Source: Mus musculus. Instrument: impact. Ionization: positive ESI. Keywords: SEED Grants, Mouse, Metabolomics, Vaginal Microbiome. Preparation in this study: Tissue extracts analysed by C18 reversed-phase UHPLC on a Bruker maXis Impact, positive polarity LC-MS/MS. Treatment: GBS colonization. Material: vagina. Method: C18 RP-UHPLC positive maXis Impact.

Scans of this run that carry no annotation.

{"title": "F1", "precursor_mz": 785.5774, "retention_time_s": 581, "Mz": [184.0703, 146.9796, 782.5540, 723.4785, 783.5582, 599.4893, 185.0733, 577.5089, 724.4865], "y": [999, 184, 131, 89, 64, 64, 56, 51, 34]}

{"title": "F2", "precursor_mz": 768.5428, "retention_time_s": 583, "Mz": [184.0701, 627.5273, 628.5283, 341.3001, 629.5335, 146.9803, 342.3033, 766.5628, 766.4877, 226.9472, 185.0744, 203.1754, 709.5089, 330.2728, 95.0850, 267.2632, 119.0853, 766.1627, 86.0961, 766.8358], "y": [999, 878, 381, 321, 122, 99, 83, 65, 63, 58, 56, 49, 46, 46, 43, 38, 37, 34, 31, 31]}

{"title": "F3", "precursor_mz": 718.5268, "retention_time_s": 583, "Mz": [577.5141, 578.5147, 184.0694, 264.2638, 579.5216, 716.7952, 313.2655, 339.2834, 265.2452, 308.2949, 226.9441, 518.4841, 239.2354, 693.4561, 536.4960, 123.1171, 252.2645, 266.2592], "y": [999, 552, 306, 172, 87, 73, 61, 55, 52, 49, 46, 45, 42, 40, 35, 34, 32, 32]}

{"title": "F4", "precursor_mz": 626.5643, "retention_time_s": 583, "Mz": [623.0233, 283.2597, 624.0244, 269.2441, 626.5658, 255.2283, 297.2751, 541.0020, 284.2632, 270.2484, 311.2908, 625.0191, 226.9479, 256.2310, 478.9891, 559.0135, 298.2785, 456.9792, 394.9678], "y": [999, 430, 352, 311, 215, 204, 158, 154, 92, 91, 53, 52, 47, 47, 47, 47, 36, 31, 30]}

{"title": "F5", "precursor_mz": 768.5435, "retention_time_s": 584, "Mz": [184.0703, 627.5255, 628.5302, 341.2985, 629.5353, 185.0724, 226.9484, 146.9790, 203.1764, 342.3020, 766.5653, 361.2671, 86.0965, 105.0699, 330.2741, 267.2618, 597.4734], "y": [999, 701, 367, 244, 82, 78, 69, 68, 62, 60, 57, 51, 48, 46, 40, 37, 31]}

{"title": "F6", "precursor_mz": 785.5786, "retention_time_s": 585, "Mz": [184.0702, 146.9795, 782.5530, 723.4821, 185.0732, 599.4874, 783.5573, 785.5766], "y": [999, 147, 107, 61, 60, 51, 47, 31]}

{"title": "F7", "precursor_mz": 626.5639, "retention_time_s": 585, "Mz": [623.0233, 269.2429, 283.2604, 624.0252, 626.5636, 255.2291, 297.2711, 540.9940, 284.2626, 226.9472, 298.2802, 622.0170, 540.0046, 270.2498, 559.0076, 625.0288, 477.9851, 394.9622], "y": [999, 421, 368, 347, 292, 285, 124, 106, 86, 84, 67, 58, 55, 50, 50, 45, 40, 33]}

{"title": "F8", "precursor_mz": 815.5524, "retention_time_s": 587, "Mz": [184.0697, 815.5480, 207.9940, 812.5065, 185.0730, 146.9801, 813.5186, 812.5985, 629.5395, 627.5208, 755.4842, 756.4947], "y": [999, 883, 155, 148, 98, 97, 77, 50, 47, 41, 37, 35]}

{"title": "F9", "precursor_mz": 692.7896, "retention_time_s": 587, "Mz": [692.7868, 184.0689, 311.2889, 226.9460, 308.2870, 309.2883, 690.4573, 352.7985, 551.4964, 185.0746, 90.9785], "y": [999, 533, 149, 125, 119, 91, 91, 75, 68, 60, 58]}

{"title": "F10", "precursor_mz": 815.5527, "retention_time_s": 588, "Mz": [184.0705, 815.5506, 207.9940, 812.5059, 185.0728, 813.5132, 146.9795, 629.5444, 755.4901, 86.0964, 627.5255, 606.5461, 812.5930, 226.9514], "y": [999, 949, 159, 135, 92, 86, 61, 58, 55, 45, 43, 42, 36, 32]}

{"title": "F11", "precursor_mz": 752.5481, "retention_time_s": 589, "Mz": [184.0700, 389.2979, 146.9788, 390.3042, 571.4647, 695.4551, 549.4793, 551.4890, 363.2849, 279.2625, 572.4669, 364.2548, 697.4663, 438.2904, 573.4831, 696.4529, 750.5210, 611.5333, 698.4825, 707.4791, 441.2277, 550.4839], "y": [999, 626, 411, 219, 192, 179, 173, 90, 78, 66, 66, 65, 63, 58, 57, 51, 50, 48, 43, 42, 42, 40]}

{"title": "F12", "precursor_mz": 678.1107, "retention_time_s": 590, "Mz": [678.1097, 675.5139, 675.4266, 184.0735, 252.8693], "y": [999, 67, 59, 53, 51]}

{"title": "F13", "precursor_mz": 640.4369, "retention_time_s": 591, "Mz": [640.4393, 255.2279, 283.2590, 638.5656, 309.2728, 281.2414, 638.7461, 311.2896, 310.2765, 256.2333, 173.1528, 284.2645, 312.2905, 253.2112, 265.9551], "y": [999, 238, 165, 143, 118, 117, 103, 81, 45, 33, 26, 24, 21, 20, 20]}

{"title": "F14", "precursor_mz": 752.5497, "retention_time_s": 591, "Mz": [184.0696, 389.2993, 146.9795, 390.3008, 571.4673, 695.4481, 549.4797, 364.2551, 611.5330, 750.5278, 697.4700, 573.4765, 550.4766, 279.2625, 121.1000, 551.4985, 572.4575, 612.5286, 185.0737, 86.0968, 164.0050, 266.2814], "y": [999, 605, 379, 214, 158, 151, 140, 108, 84, 68, 67, 64, 60, 56, 51, 49, 49, 48, 47, 47, 47, 46]}

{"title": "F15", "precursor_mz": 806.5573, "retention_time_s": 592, "Mz": [146.9792, 806.5551, 184.0703, 623.4924, 747.4789, 624.4957, 748.4882, 601.5086, 86.0971, 625.5051, 602.5132, 804.5402, 164.9881, 749.4955, 745.4722, 621.4789, 207.9929, 751.5110, 185.0741, 622.4827, 627.5297, 603.5290], "y": [999, 783, 728, 435, 390, 236, 230, 212, 125, 103, 96, 86, 82, 78, 59, 48, 45, 43, 41, 40, 38, 37]}

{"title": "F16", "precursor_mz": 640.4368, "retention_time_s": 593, "Mz": [640.4370, 255.2284, 309.2714, 283.2594, 638.5677, 281.2451, 311.2946, 310.2757, 638.7393, 282.2742, 284.2650, 226.9500, 256.2307], "y": [999, 166, 120, 81, 81, 72, 59, 50, 36, 26, 25, 23, 17]}

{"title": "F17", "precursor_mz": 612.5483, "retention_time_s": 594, "Mz": [283.2583, 255.2274, 612.5463, 284.2614, 256.2309, 311.2906, 609.7296, 227.1960, 610.0662, 282.2724, 609.3890], "y": [999, 972, 460, 195, 159, 118, 70, 54, 46, 42, 38]}

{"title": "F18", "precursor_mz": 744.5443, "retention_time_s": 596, "Mz": [603.5272, 184.0711, 741.4853, 742.1533, 741.8213, 604.5294, 605.5392, 742.4871, 265.2492, 164.0069, 339.2827, 742.5657, 226.9478, 578.5154, 742.8232, 308.2917, 265.9592, 120.9668, 600.5035, 603.4415, 125.1299, 247.2342], "y": [999, 759, 617, 588, 582, 437, 230, 210, 145, 114, 110, 109, 105, 82, 81, 80, 77, 77, 69, 63, 60, 50]}

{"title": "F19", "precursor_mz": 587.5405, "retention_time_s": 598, "Mz": [587.5408, 585.3864, 585.7237, 558.0184, 226.9480, 585.4610, 158.9616], "y": [999, 168, 157, 39, 28, 23, 23]}

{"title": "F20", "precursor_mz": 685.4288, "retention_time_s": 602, "Mz": [685.4255, 683.1183, 682.7833, 683.4469, 683.7748, 226.9445, 184.0715, 311.2908, 663.7669, 216.9142], "y": [999, 391, 320, 294, 100, 67, 56, 55, 48, 41]}

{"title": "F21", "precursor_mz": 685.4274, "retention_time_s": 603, "Mz": [685.4283, 683.1179, 682.7823, 683.4495, 683.7870, 158.9600, 184.0721, 216.9197, 311.2879, 682.6416, 667.9416], "y": [999, 361, 335, 200, 84, 58, 46, 45, 43, 32, 30]}

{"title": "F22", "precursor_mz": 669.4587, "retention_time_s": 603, "Mz": [669.4586, 226.9492, 158.9634, 283.2569, 311.2903, 294.9292, 90.9766, 648.7590], "y": [999, 136, 79, 71, 55, 33, 31, 26]}

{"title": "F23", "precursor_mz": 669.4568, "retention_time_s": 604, "Mz": [669.4581, 226.9475, 158.9612, 311.2896, 283.2565, 667.4260, 312.2880, 622.0192, 129.9855, 90.9756, 667.9141], "y": [999, 174, 104, 96, 64, 43, 42, 35, 31, 28, 26]}

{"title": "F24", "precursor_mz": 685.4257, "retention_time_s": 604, "Mz": [685.4315, 683.1163, 682.7836, 683.4474, 683.7808, 226.9447, 311.2880, 184.0699, 216.9237], "y": [999, 597, 401, 343, 183, 88, 70, 53, 45]}

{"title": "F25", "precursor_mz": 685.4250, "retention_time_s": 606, "Mz": [685.4264, 683.1184, 683.4532, 682.7853, 683.7886, 226.9444, 158.9610, 184.0712, 682.6184, 243.9310, 216.9167, 283.2562], "y": [999, 908, 704, 631, 348, 81, 80, 77, 65, 58, 53, 52]}

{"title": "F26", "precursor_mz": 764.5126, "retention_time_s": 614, "Mz": [623.4960, 184.0704, 624.4987, 625.5065, 164.0059, 226.9476, 761.1655, 761.5083, 762.4998, 185.0724, 239.2329, 216.9208, 120.9632, 723.4801, 603.5241, 627.5285, 761.8316, 147.1160, 158.9629, 354.2759, 186.0748, 385.2680], "y": [999, 748, 564, 191, 189, 172, 139, 110, 108, 91, 88, 79, 75, 75, 59, 50, 49, 48, 47, 44, 44, 44]}

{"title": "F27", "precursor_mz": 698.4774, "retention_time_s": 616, "Mz": [698.4780, 226.9475, 311.2924, 158.9630, 173.1495, 312.2902, 696.7776], "y": [999, 239, 105, 83, 49, 43, 40]}

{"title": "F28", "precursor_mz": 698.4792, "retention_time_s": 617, "Mz": [698.4809, 226.9482, 311.2897, 158.9591, 696.6492, 218.9191, 362.9208], "y": [999, 248, 48, 44, 40, 36, 32]}

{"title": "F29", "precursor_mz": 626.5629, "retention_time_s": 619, "Mz": [623.0232, 269.2434, 283.2578, 255.2278, 624.0250, 626.5635, 297.2729, 624.4099, 226.9480, 216.9192, 540.9991, 624.7529, 158.9597, 270.2464, 284.2631, 542.0001, 476.9854, 241.2138, 311.2881, 394.9675, 478.9815, 298.2747], "y": [999, 804, 774, 420, 396, 373, 345, 321, 266, 184, 159, 150, 138, 136, 128, 101, 86, 71, 69, 69, 68, 66]}

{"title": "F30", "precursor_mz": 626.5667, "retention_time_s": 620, "Mz": [623.0232, 283.2595, 269.2433, 255.2274, 626.5640, 624.4156, 624.0809, 624.0305, 624.7501, 297.2744, 226.9486, 270.2469, 158.9620, 284.2605, 256.2315, 541.0001, 298.2778, 241.2119, 625.0206, 216.9196, 478.9857, 90.9772], "y": [999, 803, 719, 495, 484, 477, 465, 457, 267, 255, 201, 137, 130, 122, 107, 94, 87, 81, 79, 75, 73, 67]}

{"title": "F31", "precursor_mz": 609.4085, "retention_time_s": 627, "Mz": [609.4067, 283.2612, 265.9602, 255.2276, 129.9846, 200.9508, 607.4276, 158.9586, 284.2624], "y": [999, 144, 93, 84, 78, 74, 35, 32, 32]}

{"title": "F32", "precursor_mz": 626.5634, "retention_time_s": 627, "Mz": [283.2587, 623.0235, 269.2446, 255.2259, 626.5670, 624.0292, 624.4167, 624.0850, 226.9466, 297.2765, 624.7466, 541.0021, 216.9173, 284.2609, 270.2486, 90.9768, 624.3741, 158.9627, 256.2291, 218.9128, 311.2843, 394.9732], "y": [999, 964, 801, 718, 522, 444, 413, 387, 379, 312, 288, 247, 232, 185, 164, 128, 115, 112, 101, 88, 82, 75]}

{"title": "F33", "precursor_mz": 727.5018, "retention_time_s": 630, "Mz": [727.5007, 226.9479, 648.5461, 216.9202, 685.4276, 649.5480, 158.9596, 702.4736, 725.4897, 725.4462], "y": [999, 195, 183, 90, 86, 63, 62, 53, 41, 41]}

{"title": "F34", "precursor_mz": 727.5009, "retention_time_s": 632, "Mz": [727.5000, 648.5424, 226.9452, 216.9210, 649.5500, 685.4305, 320.8582, 148.9965, 218.9165, 271.3144], "y": [999, 152, 115, 97, 75, 47, 46, 40, 31, 30]}

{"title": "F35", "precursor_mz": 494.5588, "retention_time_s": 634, "Mz": [494.5598, 158.9609, 90.9758, 226.9467, 492.5457, 129.9855, 242.8459], "y": [999, 151, 74, 54, 27, 23, 22]}

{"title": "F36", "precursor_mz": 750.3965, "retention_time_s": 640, "Mz": [709.3732, 710.3765, 711.3721, 712.3745, 361.2682, 226.9495], "y": [999, 508, 506, 213, 61, 44]}

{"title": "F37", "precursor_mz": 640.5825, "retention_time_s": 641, "Mz": [283.2594, 640.5806, 255.2276, 311.2890, 284.2632, 129.9859, 256.2301, 265.9585, 312.2925, 158.9585, 309.2741, 281.2416, 226.9487, 243.9372, 638.5618], "y": [999, 339, 316, 250, 179, 120, 104, 85, 82, 77, 58, 53, 42, 36, 33]}

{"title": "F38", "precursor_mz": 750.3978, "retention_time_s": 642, "Mz": [709.3720, 710.3760, 711.3726, 712.3737, 713.3760, 226.9471], "y": [999, 492, 462, 194, 39, 37]}

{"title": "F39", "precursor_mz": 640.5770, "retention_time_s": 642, "Mz": [283.2580, 311.2905, 640.5787, 255.2286, 284.2619, 265.9572, 256.2313, 312.2906, 158.9620, 226.9490, 309.2738, 638.5665, 197.9729, 216.9192, 129.9868], "y": [999, 357, 357, 310, 147, 104, 86, 82, 77, 61, 43, 40, 40, 36, 34]}

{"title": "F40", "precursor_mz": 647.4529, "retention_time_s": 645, "Mz": [647.4523, 347.1685, 441.2924, 226.9510, 158.9626, 629.0989, 265.9519, 216.9173, 291.1106, 147.1139, 644.1017, 385.2282, 348.1748, 403.2327, 591.3897], "y": [999, 128, 124, 98, 54, 48, 42, 39, 34, 33, 32, 31, 29, 29, 28]}

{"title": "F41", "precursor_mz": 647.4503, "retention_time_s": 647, "Mz": [647.4538, 347.1728, 441.2835, 226.9489, 265.9582, 158.9629, 291.1084, 129.9861, 442.2933, 161.1314, 628.7512, 216.9216, 147.1155, 608.4069, 200.9468, 304.9724], "y": [999, 205, 151, 80, 80, 64, 59, 47, 45, 40, 39, 38, 38, 38, 34, 31]}

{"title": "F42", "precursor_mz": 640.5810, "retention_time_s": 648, "Mz": [283.2597, 640.5789, 255.2278, 311.2887, 284.2619, 312.2931, 256.2316], "y": [999, 339, 335, 287, 180, 71, 52]}

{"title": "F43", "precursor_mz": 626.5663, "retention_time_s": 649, "Mz": [623.0225, 283.2595, 269.2431, 626.5634, 255.2286, 226.9489, 624.0273, 297.2748, 216.9195, 284.2619, 158.9633, 270.2498, 540.9992, 298.2803, 218.9168, 625.0332, 539.9967, 129.9859, 256.2308, 623.9789, 227.9526, 311.2943], "y": [999, 942, 798, 661, 498, 457, 447, 355, 282, 230, 191, 143, 139, 94, 80, 72, 68, 61, 56, 55, 53, 51]}

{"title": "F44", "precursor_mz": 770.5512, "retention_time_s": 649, "Mz": [226.9467, 770.5504, 283.2604, 311.2902, 340.3170, 368.3488, 312.2910, 284.2645, 362.9237, 158.9623, 369.3546, 380.3143, 430.9079, 227.9496, 265.9589, 294.9358, 646.5648, 90.9757, 408.3445, 341.3269, 216.9189, 768.5031], "y": [999, 967, 760, 711, 373, 280, 211, 176, 175, 149, 129, 118, 118, 105, 104, 84, 80, 79, 66, 55, 52, 49]}

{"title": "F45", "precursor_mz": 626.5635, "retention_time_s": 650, "Mz": [623.0271, 283.2592, 269.2436, 626.5673, 226.9480, 255.2275, 624.0246, 297.2743, 216.9199, 270.2498, 158.9635, 90.9763, 256.2300, 284.2628, 311.2916, 218.9160, 560.4982, 541.0139, 298.2831, 559.0225, 542.0018, 129.9868], "y": [999, 770, 731, 636, 474, 461, 393, 341, 227, 206, 199, 184, 149, 145, 83, 73, 72, 68, 61, 61, 58, 54]}

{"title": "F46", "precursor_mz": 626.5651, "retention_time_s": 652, "Mz": [623.0278, 283.2580, 269.2457, 626.5671, 255.2299, 226.9482, 624.0266, 216.9187, 158.9614, 297.2690, 90.9776, 284.2627, 270.2491, 541.0062, 542.0142, 256.2348, 561.4998, 560.4910, 311.2888, 129.9841, 265.9586, 241.2107], "y": [999, 937, 684, 545, 527, 514, 495, 344, 311, 255, 195, 179, 123, 114, 92, 89, 87, 82, 60, 57, 55, 54]}

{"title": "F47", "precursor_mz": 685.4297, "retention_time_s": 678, "Mz": [685.4318, 682.4678, 158.9633, 226.9493, 682.1239, 667.4500, 129.9866, 682.7896], "y": [999, 18, 13, 9, 9, 8, 6, 6]}

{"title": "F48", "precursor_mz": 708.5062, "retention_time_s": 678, "Mz": [663.4482, 607.3849, 551.3232, 495.2625, 664.4525, 608.3901, 552.3290, 496.2637, 226.9499, 265.9567, 439.1983, 553.3322, 609.3928, 607.3268, 665.4529, 497.2701, 158.9619, 708.4979, 440.2032, 200.9462, 197.9759, 667.4507], "y": [999, 996, 948, 756, 565, 486, 371, 208, 171, 160, 152, 99, 98, 92, 89, 76, 63, 61, 56, 48, 47, 44]}

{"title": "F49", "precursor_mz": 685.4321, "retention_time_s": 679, "Mz": [685.4307, 682.4586], "y": [999, 6]}

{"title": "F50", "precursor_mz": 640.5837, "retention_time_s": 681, "Mz": [283.2607, 640.5823, 255.2296, 311.2931, 284.2647, 256.2321, 312.2935], "y": [999, 306, 291, 264, 185, 60, 59]}

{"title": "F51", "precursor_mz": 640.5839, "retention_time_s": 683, "Mz": [283.2607, 640.5848, 311.2913, 255.2302, 284.2640, 256.2333, 312.2956], "y": [999, 385, 313, 281, 184, 62, 54]}

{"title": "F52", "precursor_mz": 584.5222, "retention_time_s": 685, "Mz": [255.2296, 584.5246, 226.9492, 199.1671, 227.1980, 158.9625, 311.2928, 282.2776, 283.2600, 256.2363, 243.9378, 312.2944, 299.3039, 200.1725, 175.9507, 216.9199, 90.9763, 300.3125], "y": [999, 280, 270, 237, 206, 196, 191, 159, 128, 122, 105, 93, 87, 58, 51, 47, 38, 37]}

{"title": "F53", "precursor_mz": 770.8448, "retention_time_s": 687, "Mz": [226.9493, 362.9224, 158.9631, 430.9110, 294.9344, 265.9590, 90.9785, 129.9867, 227.9503], "y": [999, 232, 168, 140, 102, 95, 75, 43, 34]}

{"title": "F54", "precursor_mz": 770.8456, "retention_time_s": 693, "Mz": [226.9494, 362.9248, 158.9639, 294.9371, 430.9101, 265.9598, 90.9768, 227.9548], "y": [999, 145, 112, 105, 96, 83, 39, 35]}

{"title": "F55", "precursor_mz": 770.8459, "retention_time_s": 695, "Mz": [226.9497, 362.9230, 158.9638, 430.9113, 265.9612, 294.9346, 90.9775, 363.9221, 227.9548, 385.2654, 498.8979], "y": [999, 231, 131, 105, 78, 78, 52, 43, 35, 34, 30]}

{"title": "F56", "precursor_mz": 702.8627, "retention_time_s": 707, "Mz": [226.9501, 158.9635, 362.9234, 90.9786, 430.9128, 294.9360, 265.9587, 129.9862], "y": [999, 210, 140, 72, 65, 55, 39, 30]}

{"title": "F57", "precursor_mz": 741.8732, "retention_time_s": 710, "Mz": [265.9592, 226.9497, 158.9615, 401.9310, 129.9870, 197.9733, 266.9622, 362.9188, 227.9586, 198.9589, 599.5001, 430.9107], "y": [999, 791, 271, 154, 131, 120, 92, 72, 61, 58, 56, 50]}

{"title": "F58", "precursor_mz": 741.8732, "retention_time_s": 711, "Mz": [265.9604, 226.9500, 129.9859, 158.9617, 197.9732, 401.9359, 200.9502, 469.9177, 362.9229, 227.9545, 266.9705, 430.9148, 333.9436], "y": [999, 614, 150, 137, 124, 121, 83, 71, 67, 59, 58, 44, 42]}

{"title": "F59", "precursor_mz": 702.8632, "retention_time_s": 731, "Mz": [226.9507, 158.9640, 362.9256, 430.9138, 90.9779, 294.9377, 227.9551], "y": [999, 182, 142, 74, 59, 54, 33]}
